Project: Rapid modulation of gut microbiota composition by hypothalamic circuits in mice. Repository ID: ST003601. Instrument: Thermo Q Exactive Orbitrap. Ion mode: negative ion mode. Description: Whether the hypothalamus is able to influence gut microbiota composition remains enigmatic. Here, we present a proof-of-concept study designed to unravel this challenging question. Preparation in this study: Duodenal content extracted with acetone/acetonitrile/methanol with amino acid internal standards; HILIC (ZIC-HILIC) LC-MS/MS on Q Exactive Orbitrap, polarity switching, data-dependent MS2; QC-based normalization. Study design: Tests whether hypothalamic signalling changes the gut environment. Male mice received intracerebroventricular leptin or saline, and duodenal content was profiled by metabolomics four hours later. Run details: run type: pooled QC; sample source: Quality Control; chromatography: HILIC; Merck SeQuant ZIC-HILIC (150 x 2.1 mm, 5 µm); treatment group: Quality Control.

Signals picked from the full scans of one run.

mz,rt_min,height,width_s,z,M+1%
208.935,0.24,5.2e4,36,-,-
203.937,0.24,4.3e4,33,-,-
193.880,0.24,3.5e4,35,-,-
91.027,0.29,1.2e5,25,-,-
183.005,0.29,1.1e5,52,-,-
149.989,0.29,3.9e4,26,-,-
195.052,0.29,3.0e4,36,-,-
235.864,0.35,1.9e4,23,-,-
219.015,0.35,1.6e4,13,-,-
122.977,0.40,3.9e4,33,-,-
204.933,0.40,2.1e4,33,-,-
152.885,0.46,5.8e4,33,-,-
166.862,0.46,2.3e4,26,-,-
136.036,0.46,2.1e4,36,-,-
141.032,0.46,2.0e4,30,-,-
742.540,0.46,1.9e4,33,-,-
167.998,0.46,1.7e4,33,-,-
68.996,0.51,9.2e5,16,-,-
92.929,0.51,4.5e5,39,-,-
108.903,0.51,1.5e5,39,-,-
330.919,0.51,7.2e4,43,-,-
137.000,0.51,5.1e4,20,-,-
268.005,0.51,4.5e4,42,-,-
253.835,0.51,1.6e4,20,-,-
66.010,0.57,3.6e5,20,-,-
94.926,0.57,3.1e5,39,-,-
110.900,0.57,1.0e5,39,-,-
150.888,0.57,6.9e4,36,-,-
96.923,0.57,6.4e4,33,-,-
229.013,0.57,5.4e4,20,-,-
91.991,0.57,4.2e4,26,-,-
184.895,0.57,3.8e4,33,-,-
87.973,0.57,3.8e4,39,-,-
130.052,0.57,3.6e4,46,-,-
332.916,0.57,3.6e4,20,-,-
142.974,0.57,3.1e4,23,-,-
174.965,0.62,3.2e4,33,-,-
91.012,0.68,8.2e4,46,-,-
91.015,0.68,5.0e4,63,-,-
182.973,0.68,4.7e4,23,-,-
187.098,0.68,4.2e4,36,-,-
94.017,0.68,2.3e4,20,-,-
166.834,0.73,5.7e4,46,-,-
182.924,0.73,5.6e4,39,-,-
125.037,0.73,1.7e4,36,-,-
132.993,0.78,7.3e5,29,1,3
182.983,0.78,3.9e5,39,-,-
405.195,0.78,3.0e5,10,-,-
309.174,0.84,8.8e5,10,-,-
96.960,0.84,1.4e5,10,-,-
349.166,0.84,8.8e4,37,-,-
79.957,0.84,8.0e4,23,-,-
279.233,0.90,8.3e5,13,-,-
389.200,0.90,6.2e5,13,-,-
565.285,0.90,6.0e5,13,-,-
361.202,0.90,4.9e5,10,-,-
583.295,0.90,2.7e5,10,-,-
347.187,0.90,2.0e5,13,-,-
473.281,0.90,1.0e5,20,-,-
375.185,0.95,5.4e5,13,-,-
391.179,0.95,5.0e5,13,-,-
393.192,0.95,4.7e5,27,-,-
377.198,0.95,4.6e5,17,1,25
375.275,0.95,4.2e5,10,-,-
363.182,0.95,2.7e5,13,-,-
407.211,0.95,2.0e5,17,-,-
407.173,0.95,7.8e4,10,-,-
365.247,0.95,7.1e4,23,-,-
68.996,1.01,8.1e5,17,-,-
91.007,1.01,6.8e5,13,1,5
349.241,1.01,3.1e5,20,-,-
307.194,1.01,1.1e5,13,-,-
150.999,1.06,6.0e5,33,-,-
494.258,1.06,5.0e5,10,1,33
515.266,1.06,4.4e5,10,-,-
510.253,1.06,3.9e5,13,1,40
96.010,1.06,2.7e5,13,-,-
323.128,1.06,1.4e5,13,-,-
150.992,1.06,1.2e5,13,-,-
122.001,1.06,9.1e4,33,-,-
79.955,1.06,3.7e4,27,-,-
331.122,1.12,8.6e5,10,1,14
313.099,1.12,5.3e5,27,1,9
235.026,1.12,4.3e5,13,-,-
134.866,1.12,3.4e5,23,-,-
484.273,1.12,8.0e4,13,-,-
315.127,1.17,7.4e5,13,-,-
141.925,1.17,6.7e5,10,-,-
138.021,1.17,4.7e5,14,-,-
121.006,1.17,3.3e5,27,-,-
134.896,1.17,2.0e5,33,-,-
395.208,1.17,2.0e5,33,-,-
118.017,1.17,1.7e5,14,-,-
132.050,1.17,1.5e5,20,-,-
137.000,1.17,9.1e4,10,-,-
126.021,1.17,6.5e4,13,-,-
207.052,1.17,3.8e4,13,-,-
148.045,1.23,6.5e5,14,-,-
281.099,1.23,4.7e5,17,-,-
253.181,1.23,4.0e5,14,-,-
